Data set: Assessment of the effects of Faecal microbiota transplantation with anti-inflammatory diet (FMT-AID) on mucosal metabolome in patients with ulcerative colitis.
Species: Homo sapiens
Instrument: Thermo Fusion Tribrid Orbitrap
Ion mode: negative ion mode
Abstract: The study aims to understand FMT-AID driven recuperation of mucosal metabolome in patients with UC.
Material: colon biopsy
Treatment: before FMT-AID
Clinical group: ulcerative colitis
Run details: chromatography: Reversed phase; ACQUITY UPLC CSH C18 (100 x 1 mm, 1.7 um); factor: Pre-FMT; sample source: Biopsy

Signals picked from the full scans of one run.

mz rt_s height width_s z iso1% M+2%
360.1414 258 1.6e4 16 - - -
154.9750 258 1.6e4 27 - - -
175.0611 258 1.2e4 32 - - -
192.9812 258 1.2e4 71 - - -
184.9930 258 1.1e4 39 - - -
497.9921 258 1.0e4 16 - - -
379.9900 258 9.1e3 14 - - -
237.9165 258 8.1e3 48 - - -
254.9171 258 7.6e3 23 - - -
112.9724 258 7.5e3 23 - - -
217.1194 260 4.7e4 20 - - -
188.0928 260 3.5e4 9 - - -
138.9874 260 3.1e4 34 - - -
213.1245 260 2.5e4 20 - - -
272.1254 260 2.4e4 7 - - -
354.1057 260 2.2e4 29 - - -
360.0717 260 1.9e4 20 - - -
267.0963 260 1.6e4 9 - - -
158.0458 260 1.6e4 261 - - -
574.1305 260 1.5e4 14 - - -
314.0884 260 1.3e4 9 - - -
161.0818 260 1.3e4 14 - - -
312.0726 260 1.2e4 9 - - -
187.0612 260 1.2e4 27 - - -
286.1775 260 1.0e4 7 - - -
90.9959 260 1.0e4 23 - - -
436.0216 260 8.9e3 11 - - -
114.0559 260 8.8e3 354 - - -
151.0260 260 8.7e3 20 - - -
138.9800 260 6.7e3 23 - - -
593.1470 262 1.1e5 11 1 32 -
351.0560 262 9.6e4 9 1 14 -
362.0172 262 9.5e4 13 1 13 -
354.9998 262 8.8e4 16 1 12 -
300.0467 262 7.9e4 14 1 12 -
169.0142 262 7.6e4 61 - - -
159.0298 262 4.6e4 61 - - -
712.2206 262 4.1e4 7 - - -
310.0022 262 3.8e4 16 - - -
300.1818 262 3.6e4 11 - - -
430.0047 262 2.8e4 16 - - -
368.0342 262 2.6e4 14 - - -
234.0409 262 2.6e4 45 - - -
351.0054 262 2.3e4 13 - - -
302.1359 262 2.0e4 36 - - -
413.1034 262 2.0e4 7 - - -
564.1934 262 1.8e4 7 - - -
147.0450 262 1.7e4 13 - - -
481.0908 262 1.6e4 9 - - -
197.0680 262 1.5e4 21 - - -
496.0554 262 1.4e4 13 - - -
284.0657 262 1.4e4 7 - - -
472.0780 262 1.3e4 7 - - -
616.0916 262 1.3e4 20 - - -
549.0778 262 1.2e4 9 - - -
499.0636 262 1.2e4 9 - - -
299.0539 262 1.1e4 43 - - -
306.9990 262 1.1e4 13 - - -
152.0114 262 9.8e3 59 - - -
85.0293 262 9.4e3 87 - - -
416.2152 262 8.7e3 16 - - -
116.9422 262 8.7e3 109 - - -
133.0312 262 8.6e3 11 - - -
137.9911 262 7.1e3 9 - - -
428.0678 264 1.1e5 11 - - -
244.1304 264 6.5e4 18 - - -
431.0761 264 4.4e4 11 - - -
90.9941 264 4.2e4 36 - - -
263.9972 264 4.0e4 9 - - -
312.0025 264 4.0e4 18 - - -
329.0992 264 3.9e4 36 - - -
445.1201 264 3.2e4 11 - - -
542.0608 264 2.9e4 13 1 33 -
318.0100 264 2.4e4 13 - - -
246.9943 264 2.2e4 13 - - -
384.1527 264 2.1e4 7 - - -
661.1344 264 2.0e4 9 - - -
402.1997 264 2.0e4 25 - - -
337.0445 264 2.0e4 43 - - -
265.0044 264 1.9e4 13 - - -
220.0072 264 1.9e4 9 - - -
433.0715 264 1.8e4 9 - - -
278.0522 264 1.7e4 13 - - -
260.0599 264 1.5e4 13 - - -
623.2437 264 1.5e4 13 - - -
423.9876 264 1.4e4 13 - - -
249.0520 264 1.4e4 27 - - -
173.0455 264 1.3e4 41 - - -
300.1567 264 1.2e4 14 - - -
353.0205 264 1.2e4 13 - - -
251.0675 264 1.1e4 32 - - -
278.0308 264 1.0e4 37 - - -
489.5715 264 1.0e4 16 - - -
352.9842 264 1.0e4 9 - - -
460.2414 264 9.1e3 9 - - -
389.1681 264 8.9e3 7 - - -
234.9861 264 8.4e3 36 - - -
112.0402 265 4.2e4 29 - - -
285.1096 265 2.4e4 39 - - -
374.1571 265 1.8e4 18 - - -
219.0875 265 1.8e4 13 - - -
460.1077 265 1.0e4 25 - - -
127.0035 265 1.0e4 94 - - -
346.1874 265 9.7e3 7 - - -
368.1692 265 9.4e3 9 - - -
124.9912 265 8.8e3 16 - - -
204.9813 265 7.8e3 36 - - -
296.1002 267 9.1e4 11 1 9 -
639.1186 267 5.0e4 7 - - -
445.5801 267 3.0e4 9 - - -
609.1081 267 3.0e4 11 - - -
301.1519 267 2.4e4 20 - - -
655.1136 267 2.3e4 9 - - -
497.1021 267 2.2e4 18 - - -
342.1057 267 2.1e4 7 - - -
359.0959 267 2.1e4 7 - - -
251.9764 267 1.6e4 43 - - -
497.5689 267 1.1e4 34 - - -
327.1676 267 9.9e3 11 - - -
116.9309 267 8.8e3 52 - - -
405.0360 269 7.8e4 9 - - -
321.0706 269 5.2e4 9 - - -
422.0262 269 4.9e4 7 - - -
319.0550 269 2.3e4 53 - - -
395.0071 269 2.3e4 7 - - -
235.0725 269 2.0e4 41 - - -
414.2724 269 1.5e4 16 - - -
162.9336 269 1.1e4 20 - - -
338.0996 271 7.7e4 14 1 14 -
366.1308 271 4.4e4 9 - - -
265.0832 271 4.1e4 9 - - -
470.2259 271 3.0e4 16 - - -
225.8974 271 2.2e4 16 - - -
447.2099 271 2.1e4 23 - - -
302.1182 271 1.5e4 14 - - -
179.9362 271 1.4e4 20 - - -
274.9958 271 1.4e4 14 - - -
485.5632 271 8.9e3 20 - - -
232.9148 271 7.8e3 16 - - -
311.0523 271 7.0e3 11 - - -
651.0976 272 1.0e5 46 1 19 -
239.9031 272 9.5e4 188 - - -
298.0699 272 5.6e4 68 - - -
311.0887 272 5.3e4 27 - - -
91.0018 272 3.9e4 21 - - -
303.9137 272 3.1e4 57 - - -
378.9186 272 2.7e4 12 - - -
333.0706 272 2.5e4 27 - - -
258.0055 272 2.4e4 16 - - -
327.0837 272 1.7e4 43 - - -
346.1622 272 1.7e4 30 - - -
141.0192 272 1.3e4 430 - - -
241.8827 272 1.2e4 14 - - -
353.1832 272 1.1e4 9 - - -
440.8891 272 1.1e4 7 - - -
375.8781 272 9.6e3 7 - - -
291.8838 272 8.5e3 11 - - -
95.0249 272 8.2e3 64 - - -
286.9699 272 7.9e3 18 - - -
208.9340 272 7.5e3 7 - - -
163.9413 272 7.3e3 27 - - -
150.9809 272 6.5e3 12 - - -
277.0599 274 3.9e4 9 - - -
304.0788 274 3.7e4 12 - - -
241.0832 274 3.3e4 11 - - -
294.0846 274 3.2e4 7 - - -
365.8840 274 2.1e4 16 - - -
353.8962 274 2.0e4 12 - - -
284.1617 274 1.4e4 14 - - -
229.8743 274 1.3e4 11 - - -
308.1254 274 1.3e4 14 - - -
258.9161 274 1.3e4 11 - - -
261.8512 274 1.2e4 164 - - -
88.0039 274 1.2e4 430 - - -
233.9469 274 1.2e4 11 - - -
209.9269 274 1.1e4 171 - - -
174.0019 274 1.1e4 9 - - -
360.0815 274 1.0e4 7 - - -
197.9024 274 1.0e4 9 - - -
280.0465 274 1.0e4 41 - - -
205.9327 274 8.3e3 46 - - -
227.8945 274 7.4e3 7 - - -
352.1150 274 7.3e3 11 - - -
187.1088 276 1.0e5 21 1 12 -
201.1245 276 4.7e4 21 - - -
314.1724 276 3.6e4 18 - - -
238.0722 276 2.3e4 7 - - -
255.0964 276 1.5e4 16 - - -
673.0797 276 1.1e4 46 - - -
306.9377 276 8.2e3 11 - - -
326.1247 278 2.9e4 11 - - -
191.0561 278 2.2e4 41 - - -
258.1461 278 1.8e4 34 - - -
287.1725 278 1.1e4 18 - - -
302.1722 278 1.0e4 18 - - -
236.0565 278 1.0e4 9 - - -
476.0933 278 9.8e3 30 - - -
169.0870 278 8.9e3 16 - - -
611.1372 278 8.8e3 12 - - -
342.1673 278 8.7e3 14 - - -
